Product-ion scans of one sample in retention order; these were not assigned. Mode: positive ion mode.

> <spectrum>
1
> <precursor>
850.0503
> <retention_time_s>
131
mass/charge  Relative intensity
253.098  7
341.167  9
496.515  13
522.605  13
553.143  8
556.608  9
564.590  11
567.026  7
609.315  8
620.594  8
629.093  10
650.947  8
695.513  13
736.918  7
801.081  7
808.001  100
809.013  20
822.856  7
$$$$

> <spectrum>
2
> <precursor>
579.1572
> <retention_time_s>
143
mass/charge  Relative intensity
195.039  15
233.067  15
240.056  13
257.117  17
261.967  13
268.117  13
297.163  14
299.139  13
301.075  100
301.114  15
302.080  26
324.134  15
337.200  24
338.960  19
376.167  14
403.983  15
405.051  14
438.972  15
$$$$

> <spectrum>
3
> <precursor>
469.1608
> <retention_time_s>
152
mass/charge  Relative intensity
181.051  8
221.048  7
225.051  8
227.089  8
232.029  7
239.121  8
245.132  10
246.075  100
247.082  13
249.106  7
251.124  20
255.112  15
279.096  7
281.009  10
287.180  7
323.031  7
345.031  6
352.105  8
$$$$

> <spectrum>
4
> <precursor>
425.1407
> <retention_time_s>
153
mass/charge  Relative intensity
191.141  11
203.144  9
206.048  10
206.162  12
209.126  12
222.991  9
239.128  10
240.114  9
241.164  13
245.081  11
250.040  10
254.102  11
255.003  12
276.164  11
287.048  10
289.069  13
307.013  10
425.137  100
$$$$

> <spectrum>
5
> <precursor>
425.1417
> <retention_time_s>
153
mass/charge  Relative intensity
191.042  14
192.064  11
203.138  10
213.138  10
223.112  10
225.111  11
233.089  14
238.153  15
261.114  10
265.155  18
284.088  11
293.101  17
301.060  11
316.018  11
347.063  11
361.176  16
407.177  16
425.142  100
$$$$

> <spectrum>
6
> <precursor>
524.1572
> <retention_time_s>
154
mass/charge  Relative intensity
183.072  6
200.008  7
227.995  6
235.052  6
246.072  18
281.135  6
289.094  6
299.152  11
300.149  8
301.072  100
302.080  14
303.069  8
303.113  7
343.148  8
345.035  6
355.085  6
391.004  6
461.084  7
$$$$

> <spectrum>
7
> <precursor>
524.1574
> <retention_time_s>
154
mass/charge  Relative intensity
192.036  8
197.117  12
210.112  10
243.113  9
246.075  10
250.095  8
269.138  8
272.050  8
274.068  10
280.054  8
280.123  10
300.075  8
301.077  100
302.082  10
303.067  11
305.101  8
311.145  8
457.155  11
$$$$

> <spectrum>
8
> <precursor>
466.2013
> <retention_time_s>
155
mass/charge  Relative intensity
206.148  16
223.068  16
225.088  14
226.122  20
239.124  21
241.140  42
243.121  83
246.072  100
247.078  14
251.123  21
265.064  15
294.205  17
318.088  15
327.068  14
330.015  14
336.070  13
355.083  15
401.155  16
$$$$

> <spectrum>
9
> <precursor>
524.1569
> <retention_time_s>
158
mass/charge  Relative intensity
226.025  11
228.063  13
229.053  9
241.140  12
243.110  14
243.145  11
246.079  32
248.115  12
259.126  10
281.033  10
299.139  12
300.151  11
301.078  100
301.281  11
302.075  30
303.069  16
303.188  13
444.132  10
$$$$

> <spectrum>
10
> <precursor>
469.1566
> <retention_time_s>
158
mass/charge  Relative intensity
211.067  5
239.086  5
243.120  22
246.074  100
247.076  11
251.126  13
255.018  4
266.095  4
273.152  5
303.069  4
311.140  5
319.002  5
330.104  5
337.094  5
369.039  5
376.132  4
391.121  5
453.122  5
$$$$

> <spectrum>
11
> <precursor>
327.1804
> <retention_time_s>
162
mass/charge  Relative intensity
179.087  9
181.999  7
189.013  7
219.015  7
233.085  15
237.122  7
257.038  9
260.038  7
268.045  7
275.178  11
276.050  10
277.024  10
282.142  7
294.168  7
298.031  7
308.065  7
325.160  9
327.176  100
$$$$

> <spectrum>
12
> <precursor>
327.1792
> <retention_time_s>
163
mass/charge  Relative intensity
144.870  48
175.036  33
189.053  42
191.082  100
194.124  41
215.017  34
217.073  32
217.994  67
219.091  58
225.116  31
236.005  43
239.103  47
248.100  34
268.058  37
268.089  39
275.089  31
276.132  39
311.015  36
$$$$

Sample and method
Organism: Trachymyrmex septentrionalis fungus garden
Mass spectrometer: maXis
Study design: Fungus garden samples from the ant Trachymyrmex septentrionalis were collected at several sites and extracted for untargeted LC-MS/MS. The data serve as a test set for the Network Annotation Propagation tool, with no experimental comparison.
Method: C18 reversed phase, ESI, maXis Q-TOF
Extract: dichloromethane/methanol
Material: fungus garden
Study: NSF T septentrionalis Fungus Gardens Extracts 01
